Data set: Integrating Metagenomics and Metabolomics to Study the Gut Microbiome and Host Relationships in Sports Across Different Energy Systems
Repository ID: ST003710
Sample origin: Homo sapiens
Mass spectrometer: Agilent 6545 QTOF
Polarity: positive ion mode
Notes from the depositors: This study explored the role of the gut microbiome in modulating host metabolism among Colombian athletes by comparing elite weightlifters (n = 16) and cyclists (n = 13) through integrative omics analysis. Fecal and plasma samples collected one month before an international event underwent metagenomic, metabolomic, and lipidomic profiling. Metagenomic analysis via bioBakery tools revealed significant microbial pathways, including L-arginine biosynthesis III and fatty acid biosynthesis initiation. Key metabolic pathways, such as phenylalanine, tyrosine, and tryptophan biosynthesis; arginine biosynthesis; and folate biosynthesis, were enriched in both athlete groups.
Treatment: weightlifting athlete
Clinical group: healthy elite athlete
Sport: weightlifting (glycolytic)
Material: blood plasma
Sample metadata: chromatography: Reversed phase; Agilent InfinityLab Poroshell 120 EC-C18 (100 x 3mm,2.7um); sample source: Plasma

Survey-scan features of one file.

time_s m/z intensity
229 197.039 1.4e3
229 130.008 1.2e3
230 201.159 1.2e3
231 87.924 1.3e3
232 119.089 1.3e3
232 156.974 1.2e3
233 173.108 1.5e3
235 432.281 4.0e3
235 415.254 1.7e3
238 416.228 1.3e3
241 118.097 1.3e3
241 100.957 1.2e3
242 101.940 1.2e3
244 118.943 1.5e3
245 130.066 1.3e3
247 459.281 1.7e3
248 476.307 4.6e3
248 959.964 1.4e3
249 120.081 1.4e3
251 117.935 1.6e3
252 699.407 4.1e3
254 99.958 1.5e3
255 224.029 2.5e3
256 180.021 5.4e3
256 281.105 3.9e3
256 117.057 1.9e3
256 143.073 1.2e3
258 144.066 1.9e3
258 97.008 1.8e3
259 520.334 5.8e3
266 97.953 1.4e3
268 114.055 1.7e3
269 58.998 1.1e3
270 564.360 6.3e3
273 67.998 1.3e3
277 118.065 1.7e3
277 160.076 1.2e3
277 77.941 1.2e3
277 193.158 1.2e3
278 130.065 6.6e3
280 608.386 3.3e3
281 566.428 6.4e3
283 165.055 1.6e3
284 239.092 6.1e3
284 179.070 5.0e3
284 193.086 4.6e3
285 119.088 1.2e3
286 504.301 3.0e3
287 430.246 1.3e3
288 149.045 2.4e3
288 149.060 1.1e3
289 151.025 2.6e3
291 105.070 1.5e3
292 118.097 1.1e3
292 302.196 1.1e3
294 88.952 1.3e3
296 117.935 1.3e3
297 548.329 4.3e3
297 195.101 1.2e3
298 99.958 1.6e3
300 340.259 1.1e3
301 679.512 7.5e3
301 114.091 1.3e3
306 77.941 1.5e3
307 592.355 3.3e3
307 75.974 2.0e3
308 73.938 1.3e3
311 93.984 2.4e3
311 118.098 1.2e3
314 102.092 1.5e3
315 396.801 2.1e3
316 636.381 3.0e3
317 103.054 2.1e3
321 488.271 3.1e3
322 171.149 1.2e3
323 601.264 1.2e3
324 99.958 1.4e3
325 97.953 1.3e3
327 453.344 1.6e3
327 88.952 1.2e3
328 227.128 2.2e3
332 532.297 5.0e3
332 299.140 1.6e3
333 300.147 2.1e3
334 128.951 1.2e3
340 576.322 5.7e3
340 149.023 1.7e3
341 58.998 1.2e3
345 99.958 1.2e3
349 620.349 5.6e3
349 113.963 2.5e3
349 112.100 1.3e3
357 664.375 4.1e3
357 347.221 1.3e3
358 310.201 4.4e3
359 194.118 3.8e3
359 464.191 2.0e3
359 221.191 1.2e3
360 86.937 1.1e3
362 300.216 2.7e3
362 195.121 1.2e3
366 115.942 1.4e3
372 130.065 8.1e3
372 273.222 1.8e3
373 103.054 1.2e3
378 121.064 3.8e3
378 327.197 2.8e3
378 251.127 1.2e3
379 345.207 1.4e3
379 135.080 1.2e3
380 255.211 1.7e3
381 116.974 1.3e3
382 361.201 6.2e3
385 310.202 3.5e3
385 97.008 1.7e3
387 332.244 4.4e3
393 93.984 1.7e3
393 109.102 1.4e3
394 312.217 3.2e3
395 102.947 1.3e3
398 197.081 1.3e3
399 165.091 1.2e3
400 221.191 3.8e3
400 243.160 1.8e3
404 312.218 4.3e3
406 119.089 1.8e3
407 314.233 1.5e3
409 302.233 2.9e3
409 99.958 1.3e3
409 165.054 1.3e3
409 88.952 1.2e3
410 157.050 3.7e3
410 299.110 2.7e3
412 67.999 1.3e3
413 312.217 1.4e3
416 102.092 1.8e3
416 270.280 1.4e3
416 121.072 1.4e3
419 72.946 2.0e3
420 271.206 6.4e3
420 253.195 3.4e3
420 209.154 1.4e3
421 464.119 1.7e3
426 109.101 3.1e3
427 112.100 1.4e3
428 117.935 1.4e3
430 160.060 1.9e3
430 96.938 1.5e3
431 151.075 5.4e3
431 198.185 3.2e3
431 226.180 2.6e3
432 414.302 1.8e3
436 255.159 3.2e3
436 163.148 1.4e3
437 93.984 1.8e3
438 338.233 1.9e3
440 105.033 1.7e3
441 358.260 2.7e3
441 414.301 2.4e3
441 149.060 1.4e3
441 90.903 1.3e3
441 161.096 1.3e3
444 777.694 4.6e3
445 93.984 2.0e3
447 99.958 1.3e3
447 255.213 1.3e3
449 246.153 1.9e3
450 920.069 3.4e3
450 1072.744 2.4e3
450 414.301 2.2e3
450 97.952 1.5e3
450 805.559 1.1e3
451 948.510 7.9e3
451 919.639 4.6e3
451 804.812 3.2e3
451 163.076 3.1e3
451 829.324 2.9e3
451 715.724 2.7e3
451 663.762 2.6e3
451 512.268 2.5e3
451 715.501 2.4e3
451 664.366 2.1e3
451 346.010 2.1e3
451 153.055 1.8e3
451 738.291 1.6e3
451 919.352 1.4e3
451 253.015 1.3e3
451 1072.579 1.1e3
452 948.655 5.4e3
452 830.325 4.5e3
452 919.924 4.1e3
452 919.781 4.1e3
452 805.060 3.7e3
452 804.808 3.1e3
452 947.653 2.7e3
452 139.039 2.6e3
452 829.878 2.6e3
452 920.211 2.4e3
452 829.753 2.3e3
452 948.283 2.1e3
452 948.426 2.0e3
452 737.916 1.4e3
452 165.054 1.3e3
453 830.200 6.6e3
453 737.400 6.1e3
453 663.964 4.5e3
453 804.936 3.8e3
453 664.164 2.7e3
453 948.136 2.5e3
453 715.612 2.4e3
453 804.686 2.3e3
453 830.002 2.3e3
453 737.289 2.0e3
453 920.353 1.7e3
453 67.998 1.4e3
453 603.697 1.3e3
454 737.957 7.1e3
454 829.448 7.0e3
454 947.795 6.9e3
454 664.064 4.4e3
454 664.263 2.3e3
454 829.775 2.3e3
454 836.442 1.2e3
454 84.938 1.1e3
454 948.719 1.1e3
455 663.863 3.0e3
455 299.140 2.8e3
455 568.244 2.4e3
455 737.675 1.8e3
455 285.124 1.7e3
455 584.261 1.7e3
455 222.113 1.5e3
455 664.464 1.4e3
455 715.387 1.3e3
456 737.904 1.2e3
456 357.279 1.1e3
457 207.175 2.2e3
457 328.248 1.5e3
459 209.117 7.0e3
459 251.128 3.4e3
459 210.122 1.8e3
459 102.055 1.4e3
460 430.296 4.4e3
460 466.317 4.2e3
460 488.297 1.3e3
461 414.301 2.2e3
461 448.307 2.1e3
461 100.956 1.6e3
461 432.311 1.5e3
462 266.249 1.8e3
462 210.185 1.5e3
465 427.161 1.3e3
467 77.941 1.9e3
468 177.128 3.1e3
468 585.272 2.1e3
468 737.395 1.7e3
468 101.948 1.2e3
469 149.024 2.7e3
469 340.248 2.2e3
471 919.784 1.6e3
472 198.186 5.6e3
472 275.201 4.1e3
472 233.190 3.9e3
474 360.275 2.0e3
474 87.924 1.7e3
474 112.100 1.5e3
475 249.221 2.3e3
475 118.943 1.4e3
477 664.264 1.2e3
478 512.335 3.1e3
479 107.049 7.1e3
479 295.063 2.3e3
479 318.078 2.3e3
479 487.228 2.2e3
479 147.081 1.5e3
479 149.060 1.3e3
479 140.068 1.3e3
480 334.124 4.5e3
480 384.276 2.4e3
480 205.123 1.8e3
480 163.113 1.8e3
480 177.128 1.3e3
480 293.097 1.3e3
480 107.085 1.2e3
482 223.134 5.0e3
482 228.196 1.3e3
483 109.101 3.1e3
483 95.086 2.1e3
483 193.159 1.8e3
483 73.938 1.4e3
483 175.148 1.3e3
483 235.095 1.1e3
484 250.178 4.2e3
484 211.170 1.9e3
485 105.070 1.2e3
485 165.163 1.2e3
487 340.249 4.8e3
487 128.951 1.7e3
487 123.116 1.2e3
488 232.052 1.4e3
489 342.030 7.7e3
489 262.045 5.2e3
489 263.052 4.1e3
489 344.028 4.1e3
489 246.031 2.4e3
489 296.024 2.3e3
489 298.021 2.1e3
489 195.101 2.0e3
490 104.107 1.3e3
490 948.514 1.1e3
491 279.093 6.8e3
491 225.043 3.0e3
491 223.064 2.4e3
491 207.032 1.2e3
492 262.217 2.6e3
493 141.001 1.2e3
494 77.039 4.3e3
494 340.249 2.7e3
495 330.265 7.8e3
496 89.940 2.1e3
497 225.197 3.2e3
497 737.506 1.2e3
498 718.280 2.2e3
500 416.316 5.7e3
500 448.306 4.0e3
500 355.263 1.6e3
500 251.184 1.3e3
501 288.291 1.8e3
502 116.973 1.7e3
502 99.958 1.3e3
505 249.222 3.6e3
506 149.060 1.6e3
507 305.047 3.3e3
507 273.110 3.0e3
507 233.117 2.8e3
507 321.091 2.4e3
507 289.076 1.4e3
508 415.322 1.5e3
508 644.401 1.5e3
509 77.039 1.7e3
509 285.290 1.6e3
510 366.265 2.2e3
511 84.937 1.2e3
512 981.505 3.5e3
513 365.278 3.0e3
513 981.395 2.9e3
513 106.992 2.6e3
513 959.607 2.0e3
513 1079.807 1.3e3
513 1079.554 1.1e3
514 93.984 1.8e3
514 883.654 1.6e3
514 1063.547 1.4e3
514 1079.177 1.4e3
514 945.491 1.1e3
515 959.492 1.6e3
515 987.942 1.5e3
515 883.854 1.4e3
515 883.555 1.4e3
515 959.382 1.2e3
516 1093.056 6.8e3
516 583.255 4.2e3
516 1093.804 4.1e3
516 971.718 3.3e3
516 971.606 3.1e3
516 887.653 2.8e3
516 1093.936 2.1e3
516 887.551 1.8e3
516 986.339 1.4e3
516 1093.242 1.4e3
516 1093.863 1.2e3
517 986.615 5.3e3
517 972.164 3.6e3
517 887.453 2.7e3
517 887.756 2.4e3
517 1096.049 1.6e3
517 986.224 1.5e3
517 887.953 1.4e3
518 881.753 6.6e3
518 985.944 6.3e3
518 985.716 3.8e3
518 982.498 2.8e3
518 386.290 2.6e3
518 972.385 2.3e3
518 87.924 1.9e3
518 1093.360 1.9e3
518 1014.646 1.6e3
518 971.998 1.5e3
518 1000.133 1.5e3
518 1083.553 1.4e3
518 985.374 1.3e3
518 988.831 1.2e3
518 984.056 1.1e3
519 882.053 7.3e3
519 979.779 6.6e3
519 1092.928 5.1e3
519 980.225 4.6e3
519 972.052 3.6e3
519 1085.552 2.9e3
519 1000.395 2.9e3
